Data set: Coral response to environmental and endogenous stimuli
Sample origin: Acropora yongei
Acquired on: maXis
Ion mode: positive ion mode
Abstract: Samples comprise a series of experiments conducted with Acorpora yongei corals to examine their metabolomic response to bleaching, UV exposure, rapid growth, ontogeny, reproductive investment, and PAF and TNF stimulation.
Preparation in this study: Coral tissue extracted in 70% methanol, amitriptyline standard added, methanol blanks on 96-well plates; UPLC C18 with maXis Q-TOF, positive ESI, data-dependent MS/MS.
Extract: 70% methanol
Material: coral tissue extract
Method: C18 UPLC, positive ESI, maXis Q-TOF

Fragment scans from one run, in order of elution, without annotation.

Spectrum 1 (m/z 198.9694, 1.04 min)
peaks <- data.frame(moz = c(116.9292, 122.9535, 138.9489, 139.9508, 140.9591, 152.9519, 156.9655, 158.9704, 174.9737, 192.9833),
  i = c(32.9, 21.9, 100.0, 28.1, 56.4, 30.5, 43.0, 21.9, 81.1, 31.1))

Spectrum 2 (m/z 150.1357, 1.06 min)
peaks <- data.frame(moz = c(91.0502, 108.0831, 119.0730, 120.0793, 121.0224, 122.9523, 133.9388, 134.0955, 135.1037, 136.1056),
  i = c(15.8, 14.0, 11.9, 29.5, 14.9, 13.1, 14.9, 97.6, 100.0, 49.6))

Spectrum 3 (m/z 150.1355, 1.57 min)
peaks <- data.frame(moz = c(91.0503, 106.0672, 107.0718, 108.8979, 118.0763, 120.0799, 122.0955, 134.0950, 135.1042, 136.1089),
  i = c(12.6, 14.1, 14.9, 15.4, 15.4, 40.5, 23.1, 50.5, 100.0, 38.7))

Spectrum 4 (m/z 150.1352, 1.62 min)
peaks <- data.frame(moz = c(87.9625, 104.0497, 118.0763, 119.0818, 120.0774, 121.0751, 133.9597, 134.0986, 135.1049, 136.1128),
  i = c(11.7, 13.8, 11.3, 11.3, 33.6, 14.0, 12.4, 92.1, 100.0, 13.8))

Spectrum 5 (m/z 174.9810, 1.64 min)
peaks <- data.frame(moz = c(116.9308, 122.9489, 134.9399, 138.9506, 139.9498, 140.9585, 145.9505, 156.9619, 157.9620, 158.9689),
  i = c(19.8, 28.8, 21.8, 57.5, 18.9, 32.6, 15.1, 100.0, 32.1, 25.2))

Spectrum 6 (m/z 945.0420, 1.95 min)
peaks <- data.frame(moz = c(469.3225, 666.6882, 772.2381, 852.6397, 928.4399, 940.9250, 943.3257),
  i = c(91.8, 49.0, 87.8, 100.0, 36.7, 38.8, 32.7))

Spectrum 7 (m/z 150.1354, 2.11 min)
peaks <- data.frame(moz = c(104.0477, 106.0651, 111.9828, 119.0709, 120.0816, 134.0971, 135.1029, 136.1034),
  i = c(9.3, 9.7, 9.3, 4.4, 19.1, 37.3, 100.0, 9.7))

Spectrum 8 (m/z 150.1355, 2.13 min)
peaks <- data.frame(moz = c(96.0819, 106.0609, 107.0841, 115.0530, 116.9289, 120.0850, 132.0774, 134.0953, 135.1042, 136.1073),
  i = c(12.0, 12.8, 10.9, 12.6, 11.5, 10.7, 13.2, 66.2, 100.0, 16.2))

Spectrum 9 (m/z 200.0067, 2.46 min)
peaks <- data.frame(moz = c(116.9330, 122.9525, 134.9440, 135.9458, 138.9493, 140.9604, 156.9594, 158.9693, 174.9732, 176.9799),
  i = c(17.1, 40.7, 20.2, 21.4, 33.8, 64.5, 43.7, 100.0, 41.9, 43.7))

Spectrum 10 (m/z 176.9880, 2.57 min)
peaks <- data.frame(moz = c(118.9646, 120.9547, 121.0203, 122.9497, 128.9558, 138.9505, 140.9580, 156.9599, 158.9716, 174.9748),
  i = c(21.2, 15.9, 18.6, 77.4, 15.9, 29.3, 21.7, 100.0, 36.5, 52.4))

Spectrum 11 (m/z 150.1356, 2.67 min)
peaks <- data.frame(moz = c(57.9980, 106.0639, 117.0749, 119.0753, 120.0817, 134.0957, 134.9410, 135.1039, 136.1050, 140.9614),
  i = c(6.6, 14.9, 7.4, 7.9, 31.1, 23.7, 11.2, 100.0, 12.0, 7.8))

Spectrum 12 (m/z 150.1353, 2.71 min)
peaks <- data.frame(moz = c(91.0522, 107.0688, 116.9286, 120.0832, 121.0860, 134.0966, 134.9358, 135.1035, 136.1060, 148.1126),
  i = c(5.8, 6.8, 6.8, 24.3, 6.5, 54.0, 4.9, 100.0, 12.2, 5.3))

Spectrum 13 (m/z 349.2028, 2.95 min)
peaks <- data.frame(moz = c(156.0166, 159.9413, 185.8945, 248.8865, 251.9287, 258.8300, 260.9057, 290.9076, 302.9649, 330.9091),
  i = c(73.3, 74.6, 77.3, 84.0, 100.0, 94.7, 82.6, 69.3, 74.6, 73.3))

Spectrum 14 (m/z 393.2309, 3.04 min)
peaks <- data.frame(moz = c(149.0345, 238.8704, 245.0898, 264.8524, 281.0974, 286.8557, 299.0773, 351.8596, 356.8723, 377.8846),
  i = c(100.0, 87.9, 71.6, 73.0, 64.9, 78.4, 86.5, 64.9, 78.4, 85.2))

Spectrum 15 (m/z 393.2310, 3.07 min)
peaks <- data.frame(moz = c(140.1403, 189.0555, 233.9831, 242.9164, 269.9288, 285.8719, 291.8997, 296.8817, 332.8597, 391.2625),
  i = c(83.8, 89.7, 94.1, 94.1, 91.1, 94.1, 86.7, 94.1, 100.0, 95.5))

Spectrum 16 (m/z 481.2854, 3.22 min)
peaks <- data.frame(moz = c(107.9633, 195.0320, 310.1361, 315.9637, 323.1465, 334.9511, 341.8889, 358.8335, 378.8484, 385.6889),
  i = c(72.2, 68.4, 69.7, 70.9, 69.7, 100.0, 86.1, 74.7, 77.2, 96.2))

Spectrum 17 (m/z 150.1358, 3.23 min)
peaks <- data.frame(moz = c(93.0706, 100.9590, 105.0367, 118.0634, 120.0792, 134.0964, 134.9437, 135.1046, 136.1057, 148.1127),
  i = c(11.3, 9.4, 10.3, 17.8, 48.3, 100.0, 10.3, 96.6, 27.1, 10.9))

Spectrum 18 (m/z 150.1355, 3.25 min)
peaks <- data.frame(moz = c(102.0336, 107.0698, 108.0831, 108.1206, 109.0808, 120.0814, 134.0957, 135.1040, 136.1079, 148.1044),
  i = c(6.1, 6.1, 6.2, 6.5, 6.1, 18.0, 63.9, 100.0, 9.5, 5.8))

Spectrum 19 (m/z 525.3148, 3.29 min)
peaks <- data.frame(moz = c(94.9501, 158.9666, 264.8688, 271.9801, 299.3598, 335.8627, 335.9247, 347.8990, 418.9993, 447.9967),
  i = c(61.7, 77.8, 86.5, 74.1, 86.5, 82.7, 77.8, 75.3, 100.0, 81.5))

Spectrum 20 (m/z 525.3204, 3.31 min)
peaks <- data.frame(moz = c(97.9895, 134.9936, 237.1416, 267.1178, 307.1886, 341.8373, 358.9315, 367.3393, 382.9032, 385.3176),
  i = c(83.1, 77.9, 70.1, 70.1, 76.6, 66.2, 70.1, 100.0, 87.0, 87.0))

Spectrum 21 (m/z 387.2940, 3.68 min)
peaks <- data.frame(moz = c(141.0848, 178.1211, 179.1271, 195.0020, 205.1316, 206.1314, 215.9548, 305.8828, 338.8791, 385.2606),
  i = c(10.3, 41.8, 20.0, 10.5, 100.0, 25.5, 12.0, 12.4, 10.6, 10.6))

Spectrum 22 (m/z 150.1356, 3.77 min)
peaks <- data.frame(moz = c(94.0627, 104.0091, 104.9999, 105.0672, 120.0805, 121.0873, 128.9807, 134.0955, 135.1039, 136.1072),
  i = c(11.8, 7.3, 6.6, 7.6, 14.9, 11.8, 6.9, 92.0, 100.0, 15.5))

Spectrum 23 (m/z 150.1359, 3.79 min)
peaks <- data.frame(moz = c(94.0736, 106.0775, 108.0792, 117.0707, 120.0790, 121.0820, 132.0776, 134.0966, 135.1034, 136.1071),
  i = c(4.1, 4.1, 4.5, 4.6, 20.9, 5.1, 4.9, 73.0, 100.0, 10.5))

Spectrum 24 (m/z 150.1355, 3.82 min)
peaks <- data.frame(moz = c(93.0668, 104.0498, 106.0611, 118.0633, 120.0808, 134.0969, 134.9370, 135.1044, 136.1062, 148.1113),
  i = c(5.9, 5.4, 6.2, 5.9, 16.7, 73.3, 6.8, 100.0, 15.4, 6.0))

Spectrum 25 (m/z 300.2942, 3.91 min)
peaks <- data.frame(moz = c(140.1429, 141.1452, 191.0284, 209.1526, 235.1569, 242.9323, 243.9415, 257.2432, 263.7332, 279.7776),
  i = c(100.0, 22.0, 19.5, 30.5, 26.9, 18.1, 22.0, 20.6, 32.4, 18.1))

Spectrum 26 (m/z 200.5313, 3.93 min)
peaks <- data.frame(moz = c(101.9480, 116.9804, 122.9503, 134.9438, 140.9575, 158.9695, 161.0940, 165.0868, 176.9765, 194.9878),
  i = c(61.2, 18.9, 31.1, 23.7, 96.7, 100.0, 20.1, 19.8, 41.4, 24.3))

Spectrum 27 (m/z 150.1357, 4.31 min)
peaks <- data.frame(moz = c(91.0512, 93.0697, 106.0704, 120.0803, 134.0952, 135.1039, 135.1371, 136.1084),
  i = c(4.5, 4.6, 7.1, 26.8, 52.3, 100.0, 5.0, 15.6))

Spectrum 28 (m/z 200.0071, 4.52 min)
peaks <- data.frame(moz = c(120.9574, 122.9476, 134.9383, 139.9470, 141.9587, 156.9615, 158.9697, 174.9852, 176.9803, 194.9935),
  i = c(34.8, 75.3, 25.3, 20.4, 38.4, 34.8, 100.0, 29.3, 79.9, 24.4))

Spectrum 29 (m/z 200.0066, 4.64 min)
peaks <- data.frame(moz = c(111.0432, 122.9466, 138.9624, 139.9540, 140.9603, 156.9612, 158.9678, 161.0709, 174.9714, 176.9799),
  i = c(21.7, 40.5, 31.5, 21.0, 52.9, 42.7, 100.0, 21.7, 64.6, 24.8))

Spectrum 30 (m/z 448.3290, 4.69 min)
peaks <- data.frame(moz = c(199.1471, 209.1287, 213.1642, 215.1769, 227.1426, 241.1915, 319.2411, 337.2527, 412.2827, 413.2882),
  i = c(46.3, 58.8, 49.7, 29.8, 56.6, 29.2, 81.4, 100.0, 74.2, 37.5))

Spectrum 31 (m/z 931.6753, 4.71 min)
peaks <- data.frame(moz = c(337.2532, 412.2817, 413.2913, 430.2950, 431.2993, 448.3012, 449.3090, 450.3114, 466.3148, 467.3177),
  i = c(7.2, 37.5, 9.8, 56.3, 13.7, 53.1, 23.4, 6.2, 100.0, 33.3))

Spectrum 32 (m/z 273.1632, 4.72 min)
peaks <- data.frame(moz = c(107.0855, 188.0171, 197.0928, 216.1003, 222.1407, 226.1185, 227.1806, 231.1381, 243.7467, 244.1277),
  i = c(71.7, 55.0, 61.1, 52.2, 91.1, 66.7, 46.7, 87.2, 55.6, 100.0))

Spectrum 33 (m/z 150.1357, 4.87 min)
peaks <- data.frame(moz = c(107.0713, 120.0807, 122.0917, 134.0968, 135.1033, 136.1069),
  i = c(9.4, 21.0, 6.4, 70.1, 100.0, 22.0))

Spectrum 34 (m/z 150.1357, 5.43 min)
peaks <- data.frame(moz = c(106.0659, 120.0800, 132.0812, 134.0963, 135.1036, 136.1067),
  i = c(7.4, 20.5, 4.3, 41.3, 100.0, 14.5))

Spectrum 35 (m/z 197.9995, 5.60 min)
peaks <- data.frame(moz = c(101.0829, 120.9678, 122.9466, 138.9512, 140.0132, 140.9591, 150.9551, 156.9612, 158.9694, 174.9757),
  i = c(16.9, 16.0, 100.0, 19.7, 20.9, 29.7, 27.1, 27.4, 22.6, 16.9))

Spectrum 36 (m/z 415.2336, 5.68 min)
peaks <- data.frame(moz = c(91.0553, 103.0538, 107.0869, 119.0853, 120.0864, 133.0654, 135.0774, 319.3835, 328.8782, 357.4102),
  i = c(6.4, 7.6, 13.9, 100.0, 25.8, 8.8, 8.8, 6.6, 7.8, 6.7))

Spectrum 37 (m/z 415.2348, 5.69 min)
peaks <- data.frame(moz = c(92.0558, 107.0896, 119.0858, 120.0891, 129.0598, 135.0789, 199.1082, 214.8852, 279.0956, 303.1234),
  i = c(6.3, 11.0, 100.0, 19.3, 6.4, 14.7, 6.4, 7.9, 6.5, 7.4))

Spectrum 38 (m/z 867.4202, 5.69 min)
peaks <- data.frame(moz = c(123.0783, 354.2191, 437.1915, 453.1675, 454.1679, 455.1758, 537.2833, 667.7633, 672.7095, 770.9232),
  i = c(10.6, 12.2, 11.4, 100.0, 29.6, 19.0, 12.7, 12.9, 15.5, 12.0))

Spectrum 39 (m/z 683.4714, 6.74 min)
peaks <- data.frame(moz = c(259.9200, 262.9287, 276.9418, 371.1552, 401.9679, 444.9516, 451.2920, 526.8259, 532.8683, 681.4427),
  i = c(76.7, 85.0, 98.4, 100.0, 81.7, 81.7, 78.4, 78.4, 75.0, 80.0))

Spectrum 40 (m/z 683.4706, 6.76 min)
peaks <- data.frame(moz = c(158.9639, 255.1135, 290.9758, 294.9442, 295.1185, 373.2754, 403.2896, 409.2345, 437.2440, 448.8221),
  i = c(86.1, 95.4, 73.9, 89.2, 84.6, 96.9, 75.4, 80.0, 100.0, 93.9))

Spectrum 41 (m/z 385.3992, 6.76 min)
peaks <- data.frame(moz = c(96.0879, 118.0005, 138.0280, 139.1150, 305.1653, 324.3246, 325.3232, 325.8388, 326.3384, 366.3368),
  i = c(14.7, 18.4, 14.9, 10.4, 10.9, 100.0, 14.9, 14.9, 12.4, 10.4))

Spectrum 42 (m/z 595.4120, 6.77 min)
peaks <- data.frame(moz = c(139.0000, 237.1079, 371.1598, 375.2197, 396.8926, 403.2177, 410.2335, 520.3866, 536.7758, 593.2584),
  i = c(78.4, 63.7, 70.5, 64.8, 59.1, 58.0, 64.8, 65.9, 61.4, 100.0))

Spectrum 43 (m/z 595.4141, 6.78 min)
peaks <- data.frame(moz = c(285.8859, 287.9659, 328.8710, 335.1239, 336.2420, 352.2219, 359.2222, 387.1445, 399.1363, 502.7872),
  i = c(78.8, 95.5, 80.3, 91.0, 84.8, 91.0, 100.0, 87.9, 80.3, 97.0))

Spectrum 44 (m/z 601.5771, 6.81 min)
peaks <- data.frame(moz = c(243.9386, 251.1181, 255.0472, 270.3318, 292.2099, 332.2394, 333.2371, 334.2363, 579.0577, 599.2392),
  i = c(13.3, 14.2, 13.9, 14.4, 13.5, 100.0, 46.0, 67.1, 12.4, 19.8))

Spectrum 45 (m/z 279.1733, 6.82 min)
peaks <- data.frame(moz = c(121.0249, 123.1160, 133.9092, 134.9406, 149.0220, 149.9106, 150.0259, 220.1127, 244.9935, 275.1435),
  i = c(18.9, 13.6, 14.9, 13.6, 100.0, 15.7, 16.2, 14.1, 13.9, 15.9))

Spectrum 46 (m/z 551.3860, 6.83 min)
peaks <- data.frame(moz = c(196.0645, 262.9157, 267.1568, 268.8934, 270.3099, 271.1161, 271.3155, 307.1536, 324.1561, 467.1263),
  i = c(74.3, 69.1, 55.7, 55.7, 100.0, 58.8, 62.9, 60.8, 58.8, 58.8))

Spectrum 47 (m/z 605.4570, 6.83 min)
peaks <- data.frame(moz = c(137.1083, 262.9125, 332.2465, 334.2367, 380.2401, 380.8652, 393.1309, 489.2046, 590.4235, 603.4009),
  i = c(41.1, 38.4, 100.0, 95.9, 50.7, 45.2, 43.8, 37.7, 41.8, 50.0))

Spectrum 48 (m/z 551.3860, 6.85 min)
peaks <- data.frame(moz = c(181.1259, 346.8828, 351.2182, 390.1739, 412.2078, 424.8371, 445.7629, 489.9825, 496.1782, 549.3463),
  i = c(67.9, 67.9, 66.7, 62.8, 70.5, 62.8, 100.0, 70.5, 82.1, 62.8))

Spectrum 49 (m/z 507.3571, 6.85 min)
peaks <- data.frame(moz = c(141.0704, 142.0175, 156.0643, 157.0429, 165.0894, 193.0502, 213.1329, 221.1090, 277.1727, 384.9473),
  i = c(86.7, 72.0, 72.0, 89.3, 100.0, 84.0, 88.0, 70.6, 70.6, 70.6))

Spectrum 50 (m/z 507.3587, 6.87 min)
peaks <- data.frame(moz = c(152.0280, 153.0481, 200.1008, 205.1148, 215.0779, 219.0067, 227.2110, 270.1941, 271.9471, 392.0862),
  i = c(100.0, 92.7, 84.1, 79.7, 85.5, 81.2, 79.7, 79.7, 87.0, 94.2))

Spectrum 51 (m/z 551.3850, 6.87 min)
peaks <- data.frame(moz = c(163.0702, 167.0383, 289.2167, 327.8828, 391.8026, 426.2365, 457.3541, 493.2649, 501.8013, 549.3777),
  i = c(77.3, 93.9, 100.0, 81.8, 78.8, 84.8, 78.8, 78.8, 81.8, 81.8))

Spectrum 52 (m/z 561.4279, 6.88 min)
peaks <- data.frame(moz = c(103.0372, 135.0006, 153.0949, 279.1555, 321.1179, 373.1565, 401.1984, 405.2146, 409.3112, 542.3605),
  i = c(69.0, 88.7, 73.2, 73.2, 77.5, 100.0, 73.2, 67.6, 94.4, 90.1))

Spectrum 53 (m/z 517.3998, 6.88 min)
peaks <- data.frame(moz = c(179.1464, 226.2161, 253.1499, 291.1525, 300.8974, 313.0874, 373.2045, 413.4082, 417.2491, 474.9880),
  i = c(70.2, 81.8, 79.2, 80.6, 67.5, 66.3, 77.9, 100.0, 74.0, 74.0))

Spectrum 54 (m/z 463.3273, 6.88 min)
peaks <- data.frame(moz = c(142.0648, 205.9822, 208.1071, 290.1380, 350.3679, 353.8409, 365.1496, 377.2041, 383.1786, 393.1786),
  i = c(100.0, 54.4, 52.6, 62.3, 64.1, 50.9, 57.9, 53.5, 54.4, 52.6))

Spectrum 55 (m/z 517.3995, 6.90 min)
peaks <- data.frame(moz = c(261.1756, 270.9463, 286.1577, 310.8720, 339.8746, 405.8307, 413.1927, 431.3001, 515.2816, 515.3539),
  i = c(100.0, 85.3, 67.7, 79.4, 77.9, 72.0, 73.5, 82.3, 72.0, 69.1))

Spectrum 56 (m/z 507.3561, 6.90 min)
peaks <- data.frame(moz = c(122.0733, 134.9989, 263.9619, 293.0838, 294.1444, 303.2279, 321.2276, 371.1629, 505.3102, 505.3550),
  i = c(97.1, 82.3, 91.2, 82.3, 83.8, 80.9, 92.6, 82.3, 83.8, 100.0))

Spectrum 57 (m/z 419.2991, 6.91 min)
peaks <- data.frame(moz = c(113.0656, 121.1011, 163.0266, 255.8383, 279.0916, 291.2346, 294.1444, 303.1620, 319.1230, 360.2442),
  i = c(71.5, 80.0, 82.9, 100.0, 81.5, 84.3, 84.3, 91.4, 68.6, 67.2))

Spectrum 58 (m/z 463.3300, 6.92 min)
peaks <- data.frame(moz = c(122.0758, 123.0431, 149.0200, 186.0822, 235.1265, 242.8828, 257.0502, 401.1707, 405.2628, 405.2949),
  i = c(87.8, 84.2, 86.6, 100.0, 69.5, 65.8, 64.6, 91.5, 65.8, 80.5))

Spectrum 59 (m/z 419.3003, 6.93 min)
peaks <- data.frame(moz = c(110.0349, 126.0525, 236.9305, 253.9105, 293.1407, 296.9062, 318.9071, 324.8879, 373.0528, 417.3047),
  i = c(82.1, 80.8, 93.6, 82.1, 100.0, 87.2, 88.4, 80.8, 80.8, 75.6))

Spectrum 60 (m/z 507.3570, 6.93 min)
peaks <- data.frame(moz = c(136.1105, 140.1358, 206.9718, 235.1174, 275.1202, 277.1077, 316.3392, 359.1393, 435.2617, 491.3001),
  i = c(80.0, 78.4, 86.2, 100.0, 86.2, 76.9, 87.7, 78.4, 78.4, 98.5))

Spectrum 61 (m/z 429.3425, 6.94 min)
peaks <- data.frame(moz = c(134.9984, 227.9437, 242.0678, 259.1252, 261.1346, 277.2072, 287.1257, 311.2952, 312.2958, 361.8677),
  i = c(75.0, 69.3, 69.3, 80.7, 76.1, 68.2, 69.3, 88.7, 100.0, 64.8))

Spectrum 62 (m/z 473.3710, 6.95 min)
peaks <- data.frame(moz = c(159.0946, 193.0777, 203.0963, 224.0602, 245.0775, 249.1760, 316.2296, 352.8199, 370.1985, 413.3478),
  i = c(82.3, 95.1, 75.8, 85.5, 79.0, 88.7, 92.0, 75.8, 100.0, 75.8))

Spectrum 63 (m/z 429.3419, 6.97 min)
peaks <- data.frame(moz = c(136.0432, 173.0120, 196.0898, 196.9910, 223.9142, 237.1113, 263.1646, 270.9308, 295.1360, 311.2953),
  i = c(35.3, 36.0, 32.4, 42.5, 43.2, 35.3, 38.1, 39.6, 38.9, 100.0))

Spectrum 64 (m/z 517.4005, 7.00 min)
peaks <- data.frame(moz = c(205.1234, 227.1300, 258.1777, 300.9078, 301.1391, 309.1698, 322.8607, 367.0498, 459.3035, 479.2570),
  i = c(67.1, 72.6, 58.9, 71.2, 67.1, 72.6, 69.9, 63.0, 100.0, 84.9))

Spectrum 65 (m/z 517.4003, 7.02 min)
peaks <- data.frame(moz = c(177.0905, 189.0557, 266.9130, 267.0756, 303.1176, 349.3515, 355.0772, 380.8887, 401.8163, 502.3897),
  i = c(59.4, 66.7, 55.2, 100.0, 57.3, 56.2, 59.4, 62.5, 60.4, 56.2))

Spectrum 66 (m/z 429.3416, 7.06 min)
peaks <- data.frame(moz = c(173.0124, 181.0887, 195.1021, 209.1557, 223.0935, 260.9937, 295.1913, 311.2921, 317.2396, 427.2202),
  i = c(63.4, 73.2, 67.1, 67.1, 81.7, 62.2, 62.2, 100.0, 63.4, 71.9))

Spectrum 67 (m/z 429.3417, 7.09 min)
peaks <- data.frame(moz = c(158.9643, 293.1124, 294.8966, 311.2955, 335.8632, 338.8936, 352.9138, 372.1660, 373.8341, 388.3286),
  i = c(61.7, 75.5, 63.8, 100.0, 57.5, 61.7, 60.6, 57.5, 67.0, 63.8))

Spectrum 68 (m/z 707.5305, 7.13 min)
peaks <- data.frame(moz = c(107.9631, 200.8866, 300.8690, 325.1704, 363.1586, 425.2581, 479.4126, 507.0207, 602.7988, 629.0638),
  i = c(94.3, 85.7, 70.0, 91.5, 91.5, 92.9, 78.6, 100.0, 80.0, 81.4))

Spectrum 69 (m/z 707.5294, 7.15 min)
peaks <- data.frame(moz = c(135.0004, 158.9637, 294.9405, 319.1695, 371.1671, 371.8614, 437.1869, 487.8160, 520.8129, 570.7532),
  i = c(76.7, 82.2, 78.1, 67.1, 100.0, 82.2, 68.5, 72.6, 71.2, 68.5))

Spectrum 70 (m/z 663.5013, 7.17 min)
peaks <- data.frame(moz = c(298.9221, 309.1273, 319.2229, 327.8319, 343.1557, 353.2156, 404.8936, 425.8334, 457.1875, 660.9965),
  i = c(84.6, 86.2, 84.6, 78.5, 86.2, 84.6, 100.0, 92.3, 80.0, 90.8))

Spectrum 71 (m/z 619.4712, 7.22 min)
peaks <- data.frame(moz = c(194.0876, 239.1279, 304.1258, 335.1285, 337.2486, 377.1562, 377.7749, 417.2151, 457.3396, 617.3381),
  i = c(92.8, 78.6, 78.6, 100.0, 80.0, 88.6, 87.1, 81.5, 90.0, 87.1))

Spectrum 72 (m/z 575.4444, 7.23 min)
peaks <- data.frame(moz = c(195.1009, 242.9097, 288.9246, 321.0453, 337.2585, 361.2643, 385.1641, 390.8523, 447.8178, 542.7855),
  i = c(100.0, 75.0, 67.1, 82.9, 63.2, 63.2, 69.7, 84.2, 72.3, 67.1))

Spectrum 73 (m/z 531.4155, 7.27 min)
peaks <- data.frame(moz = c(169.0815, 234.0014, 277.1702, 293.1319, 304.8871, 309.1799, 388.8413, 431.3130, 490.7878, 529.4050),
  i = c(95.1, 93.5, 77.4, 77.4, 77.4, 93.5, 75.8, 77.4, 100.0, 77.4))

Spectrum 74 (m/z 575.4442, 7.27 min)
peaks <- data.frame(moz = c(159.1169, 249.1158, 269.8798, 369.1876, 370.8759, 392.8625, 398.9607, 399.1198, 420.7970, 573.3647),
  i = c(86.9, 81.1, 79.7, 91.3, 81.1, 81.1, 100.0, 86.9, 88.4, 91.3))

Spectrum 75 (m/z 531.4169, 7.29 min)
peaks <- data.frame(moz = c(195.0932, 203.1017, 209.0527, 209.1160, 234.1539, 251.0832, 253.2227, 262.9256, 482.3814, 506.2693),
  i = c(68.8, 68.8, 97.4, 81.8, 71.4, 79.2, 76.6, 68.8, 100.0, 71.4))

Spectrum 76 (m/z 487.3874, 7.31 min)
peaks <- data.frame(moz = c(115.0343, 227.1246, 258.9016, 285.7958, 287.0825, 306.8549, 323.1011, 359.0271, 388.8783, 447.1640),
  i = c(85.9, 74.6, 90.1, 71.8, 100.0, 80.3, 69.0, 69.0, 81.7, 87.3))

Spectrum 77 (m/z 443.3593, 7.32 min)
peaks <- data.frame(moz = c(123.0389, 134.9085, 145.1177, 171.0026, 183.0598, 269.1360, 319.2350, 329.8724, 381.0259, 413.9113),
  i = c(91.0, 83.3, 98.5, 74.3, 100.0, 98.5, 81.8, 100.0, 95.5, 87.9))

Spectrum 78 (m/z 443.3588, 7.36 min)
peaks <- data.frame(moz = c(169.1160, 181.0889, 189.0210, 264.3130, 276.9134, 323.0872, 352.8623, 385.2687, 428.2375, 441.2024),
  i = c(73.6, 73.6, 100.0, 75.0, 82.0, 76.4, 73.6, 79.2, 83.4, 73.6))

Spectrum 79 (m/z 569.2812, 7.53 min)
peaks <- data.frame(moz = c(113.0635, 151.1211, 158.9561, 179.0969, 216.9259, 270.9202, 294.9335, 300.8207, 347.8942, 380.8919),
  i = c(69.6, 50.0, 54.9, 61.8, 56.9, 60.8, 100.0, 65.7, 49.0, 68.6))

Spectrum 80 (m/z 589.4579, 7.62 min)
peaks <- data.frame(moz = c(246.1037, 333.2738, 334.2804, 337.1443, 385.1698, 419.2480, 471.0972, 481.8795, 540.8003, 553.2795),
  i = c(34.2, 100.0, 30.0, 34.2, 30.0, 36.4, 28.9, 31.0, 33.7, 31.6))

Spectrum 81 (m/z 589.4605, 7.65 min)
peaks <- data.frame(moz = c(139.0706, 179.1065, 235.0990, 262.9289, 263.0322, 307.2517, 333.2787, 334.2888, 379.3330, 572.3530),
  i = c(44.8, 39.6, 36.4, 44.8, 35.1, 36.4, 100.0, 40.9, 39.6, 36.4))

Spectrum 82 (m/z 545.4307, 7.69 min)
peaks <- data.frame(moz = c(137.0569, 235.1292, 251.0639, 293.1319, 347.1562, 370.8260, 378.3292, 421.8427, 502.9337, 542.3598),
  i = c(65.0, 100.0, 74.7, 63.8, 69.9, 62.6, 75.9, 59.0, 63.8, 61.5))

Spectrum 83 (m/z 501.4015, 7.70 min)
peaks <- data.frame(moz = c(123.0826, 184.0675, 232.9249, 275.1990, 332.8779, 346.8930, 365.1491, 369.1799, 433.1791, 489.5011),
  i = c(80.0, 76.7, 76.7, 80.0, 78.4, 100.0, 85.0, 88.3, 93.3, 96.7))

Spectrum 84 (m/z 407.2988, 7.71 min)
peaks <- data.frame(moz = c(109.1037, 154.1234, 161.1318, 162.9344, 251.1396, 282.1862, 283.1767, 295.1530, 323.8734, 345.2349),
  i = c(37.3, 46.0, 42.0, 48.0, 34.7, 38.0, 39.3, 100.0, 45.3, 48.0))

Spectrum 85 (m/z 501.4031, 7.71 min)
peaks <- data.frame(moz = c(158.9564, 298.9018, 301.0700, 311.1446, 315.9674, 330.8553, 390.8498, 401.2621, 499.2945, 499.3701),
  i = c(74.7, 76.0, 77.3, 69.3, 66.7, 100.0, 86.7, 80.0, 73.3, 68.0))

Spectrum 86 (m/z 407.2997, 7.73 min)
peaks <- data.frame(moz = c(149.0320, 200.9519, 218.9183, 240.8770, 273.1825, 281.1750, 282.1755, 295.1492, 296.1579, 405.3354),
  i = c(23.1, 23.6, 26.9, 25.5, 23.1, 41.0, 25.0, 100.0, 47.6, 27.8))

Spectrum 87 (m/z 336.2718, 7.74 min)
peaks <- data.frame(moz = c(95.0858, 109.0995, 156.0740, 195.0904, 222.1842, 224.0571, 224.1277, 225.1297, 226.1319, 278.8862),
  i = c(12.6, 14.7, 15.3, 28.7, 14.5, 17.1, 100.0, 25.5, 16.8, 12.6))

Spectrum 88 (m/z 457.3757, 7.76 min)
peaks <- data.frame(moz = c(158.9684, 205.0827, 289.1141, 329.1152, 331.2271, 354.8616, 386.3446, 452.8139, 453.9284, 455.2162),
  i = c(78.7, 86.9, 80.4, 93.4, 83.6, 73.8, 86.9, 83.6, 88.5, 100.0))

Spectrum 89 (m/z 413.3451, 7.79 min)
peaks <- data.frame(moz = c(162.9681, 187.0984, 217.1018, 227.0964, 295.1967, 301.8606, 332.2223, 372.9211, 395.3431, 398.1895),
  i = c(67.9, 65.4, 100.0, 64.2, 70.4, 66.7, 72.8, 91.4, 66.7, 65.4))

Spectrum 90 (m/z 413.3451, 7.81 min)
peaks <- data.frame(moz = c(150.1248, 204.8839, 239.0856, 242.9259, 291.2338, 301.1458, 337.1437, 343.2223, 350.8633, 352.8755),
  i = c(78.2, 86.0, 79.7, 71.9, 100.0, 73.5, 96.9, 70.3, 68.7, 73.5))

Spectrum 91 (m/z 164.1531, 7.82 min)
peaks <- data.frame(moz = c(106.0651, 107.0450, 110.0578, 130.0588, 134.0971, 134.9381, 135.1047, 147.1019, 148.1077, 149.1194),
  i = c(15.4, 16.3, 18.0, 21.5, 42.2, 14.2, 100.0, 18.6, 32.6, 15.7))

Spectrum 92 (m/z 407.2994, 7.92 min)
peaks <- data.frame(moz = c(127.1096, 218.9477, 221.9114, 224.9069, 230.9430, 270.9765, 281.1732, 295.1511, 296.1521, 305.2455),
  i = c(26.0, 27.9, 30.4, 45.1, 28.4, 26.5, 100.0, 25.5, 25.5, 42.6))

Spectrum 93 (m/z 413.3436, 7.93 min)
peaks <- data.frame(moz = c(122.9413, 135.0468, 153.1269, 162.9419, 279.0557, 302.1379, 320.8611, 357.2671, 411.1573, 411.2057),
  i = c(93.3, 91.7, 91.7, 85.0, 83.3, 95.0, 100.0, 85.0, 88.3, 83.3))

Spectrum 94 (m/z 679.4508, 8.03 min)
peaks <- data.frame(moz = c(221.1386, 278.2156, 278.8899, 317.2144, 330.2371, 336.9324, 403.3224, 454.1682, 507.2647, 677.4133),
  i = c(69.8, 97.4, 68.5, 75.0, 68.5, 75.0, 77.7, 64.5, 64.5, 100.0))

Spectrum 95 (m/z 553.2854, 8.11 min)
peaks <- data.frame(moz = c(192.0809, 219.0954, 306.2447, 362.9174, 385.8929, 404.8547, 419.1725, 420.1982, 464.3743, 492.5410),
  i = c(83.1, 97.1, 100.0, 76.0, 70.4, 76.0, 80.3, 71.8, 71.8, 83.1))

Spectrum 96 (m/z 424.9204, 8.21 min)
peaks <- data.frame(moz = c(97.1091, 125.0269, 198.8923, 240.9174, 249.1101, 288.9185, 321.8854, 351.2015, 379.2472, 381.2039),
  i = c(87.7, 75.3, 79.4, 75.3, 76.7, 80.8, 87.7, 100.0, 100.0, 76.7))

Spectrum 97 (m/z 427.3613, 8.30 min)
peaks <- data.frame(moz = c(109.1053, 126.9720, 216.8318, 218.9027, 323.8649, 339.8631, 352.2129, 352.2615, 425.2067, 425.2780),
  i = c(81.0, 100.0, 69.8, 74.6, 74.6, 82.6, 81.0, 85.8, 84.1, 81.0))

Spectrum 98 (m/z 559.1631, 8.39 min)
peaks <- data.frame(moz = c(123.0431, 137.0526, 179.1333, 219.9386, 220.9344, 221.0350, 226.9565, 301.2223, 312.8060, 444.0543),
  i = c(89.0, 95.8, 97.2, 74.0, 83.5, 75.4, 74.0, 100.0, 91.8, 84.9))

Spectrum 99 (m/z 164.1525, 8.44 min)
peaks <- data.frame(moz = c(107.0616, 107.0848, 120.0782, 121.0847, 122.0934, 134.0957, 135.1043, 136.1105, 146.0755, 148.1122),
  i = c(16.5, 18.7, 13.8, 18.7, 21.4, 55.6, 100.0, 12.7, 16.5, 14.1))

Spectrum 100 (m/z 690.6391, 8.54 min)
peaks <- data.frame(moz = c(189.9738, 226.9464, 262.9227, 293.1462, 332.2929, 333.1838, 333.2945, 381.2988, 382.2985, 383.3090),
  i = c(8.8, 11.6, 18.7, 8.4, 40.4, 9.3, 10.3, 100.0, 10.3, 8.9))

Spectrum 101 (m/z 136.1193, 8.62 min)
peaks <- data.frame(moz = c(81.9681, 95.0758, 103.0540, 106.0620, 115.0506, 119.0749, 120.0782, 121.0881, 122.0909, 134.0983),
  i = c(13.3, 11.8, 10.4, 54.4, 11.8, 11.6, 52.9, 100.0, 11.8, 14.2))

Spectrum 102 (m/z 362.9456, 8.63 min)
peaks <- data.frame(moz = c(158.9635, 160.9771, 203.0584, 204.9316, 226.9486, 240.9069, 247.0932, 247.2465, 249.1874, 342.2448),
  i = c(100.0, 42.1, 32.7, 28.7, 74.3, 28.1, 28.7, 35.7, 30.4, 30.4))

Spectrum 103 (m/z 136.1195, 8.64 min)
peaks <- data.frame(moz = c(92.0516, 93.0645, 94.0657, 105.0689, 106.0654, 107.0694, 120.0799, 121.0884, 122.0907, 134.0941),
  i = c(15.6, 14.6, 14.3, 15.6, 27.2, 24.3, 83.3, 100.0, 39.2, 43.4))

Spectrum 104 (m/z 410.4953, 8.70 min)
peaks <- data.frame(moz = c(140.9614, 158.1919, 186.2163, 221.1144, 223.0511, 230.9306, 242.2780, 333.3175, 336.1576, 393.2176),
  i = c(100.0, 57.1, 71.4, 67.1, 70.0, 84.3, 67.1, 68.6, 65.7, 75.7))

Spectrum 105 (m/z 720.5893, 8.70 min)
peaks <- data.frame(moz = c(137.0733, 197.0884, 226.9492, 288.8814, 310.9426, 358.3085, 359.3016, 379.9180, 385.2352, 386.2353),
  i = c(8.4, 13.2, 13.1, 8.6, 9.4, 29.7, 15.5, 8.6, 100.0, 17.4))

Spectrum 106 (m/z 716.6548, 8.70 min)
peaks <- data.frame(moz = c(226.9479, 243.9370, 353.2007, 358.3088, 359.2019, 359.3079, 378.9162, 381.2997, 382.3179, 385.2353),
  i = c(22.5, 28.1, 23.2, 100.0, 18.3, 30.7, 21.6, 65.4, 20.6, 89.9))

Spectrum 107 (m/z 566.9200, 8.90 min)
peaks <- data.frame(moz = c(137.0572, 158.9652, 174.9571, 226.8841, 226.9519, 252.8650, 298.9363, 327.1625, 359.1656, 565.2144),
  i = c(16.8, 50.9, 13.8, 16.8, 100.0, 22.1, 18.5, 15.3, 16.5, 16.8))

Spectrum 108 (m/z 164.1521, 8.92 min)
peaks <- data.frame(moz = c(106.0675, 120.0811, 133.0816, 134.0975, 135.1026, 136.1108, 146.0686, 147.0990, 148.1140, 149.1210),
  i = c(12.0, 29.3, 13.7, 40.7, 100.0, 17.8, 9.5, 10.8, 17.2, 25.9))

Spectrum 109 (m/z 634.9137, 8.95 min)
peaks <- data.frame(moz = c(140.0675, 158.9654, 211.0892, 226.9524, 227.9597, 280.0807, 294.9331, 436.4666, 437.2028, 470.7773),
  i = c(18.7, 29.7, 14.7, 100.0, 14.7, 16.1, 23.2, 15.3, 15.6, 19.0))

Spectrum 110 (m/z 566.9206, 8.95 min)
peaks <- data.frame(moz = c(158.9669, 211.0979, 216.9206, 226.9525, 227.9436, 263.1290, 335.2137, 391.2907, 485.3805, 533.8524),
  i = c(41.1, 14.2, 13.7, 100.0, 13.4, 15.0, 15.0, 15.8, 14.7, 14.0))

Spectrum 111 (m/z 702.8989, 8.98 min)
peaks <- data.frame(moz = c(158.9646, 220.9312, 226.9505, 294.9413, 305.1898, 362.9227, 363.9311, 427.8857, 460.2442, 493.3179),
  i = c(12.7, 12.0, 100.0, 13.7, 10.7, 41.0, 16.0, 16.5, 11.0, 11.7))

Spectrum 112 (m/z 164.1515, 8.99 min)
peaks <- data.frame(moz = c(93.0707, 107.0732, 115.0541, 121.1125, 134.0966, 135.1032, 136.1083, 148.1155, 149.1202, 150.0958),
  i = c(11.2, 13.4, 16.7, 14.7, 100.0, 86.6, 13.8, 22.9, 38.0, 12.1))

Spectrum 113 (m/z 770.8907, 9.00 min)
peaks <- data.frame(moz = c(184.0710, 186.0742, 226.9508, 249.1887, 262.8646, 362.9329, 430.9009, 442.9019, 465.2109, 587.8694),
  i = c(14.7, 16.3, 100.0, 14.1, 19.4, 25.5, 28.0, 14.4, 15.8, 15.8))

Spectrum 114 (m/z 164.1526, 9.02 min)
peaks <- data.frame(moz = c(120.0804, 131.0753, 134.0943, 135.1028, 136.1074, 138.0888, 146.0947, 147.0778, 148.1126, 149.1178),
  i = c(19.4, 15.4, 100.0, 97.7, 35.4, 15.1, 18.6, 15.9, 43.5, 31.0))

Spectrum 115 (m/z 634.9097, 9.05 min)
peaks <- data.frame(moz = c(158.9630, 159.0168, 226.9500, 329.2442, 378.2410, 381.1689, 422.8621, 615.3548, 631.3809, 633.1492),
  i = c(46.4, 17.5, 77.9, 30.7, 14.0, 20.2, 13.7, 12.9, 15.6, 100.0))

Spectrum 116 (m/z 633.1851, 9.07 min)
peaks <- data.frame(moz = c(103.0171, 158.9628, 226.9511, 283.1100, 294.9365, 329.2504, 362.9230, 393.2777, 420.7735, 631.4393),
  i = c(15.7, 34.4, 100.0, 15.4, 24.0, 16.6, 14.8, 14.5, 17.8, 16.9))

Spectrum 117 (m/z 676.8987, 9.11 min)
peaks <- data.frame(moz = c(191.0092, 200.9525, 226.9532, 227.9617, 265.9518, 268.9353, 273.1794, 301.1324, 311.9336, 336.9266),
  i = c(20.1, 100.0, 15.6, 17.0, 15.9, 31.3, 18.4, 18.2, 14.8, 50.5))

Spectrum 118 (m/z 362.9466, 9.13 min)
peaks <- data.frame(moz = c(90.9836, 122.0973, 133.0601, 158.9642, 176.9867, 226.9501, 301.8879, 346.2106, 361.1736, 361.2266),
  i = c(100.0, 39.0, 39.0, 64.3, 35.0, 53.7, 34.2, 33.3, 33.3, 30.9))
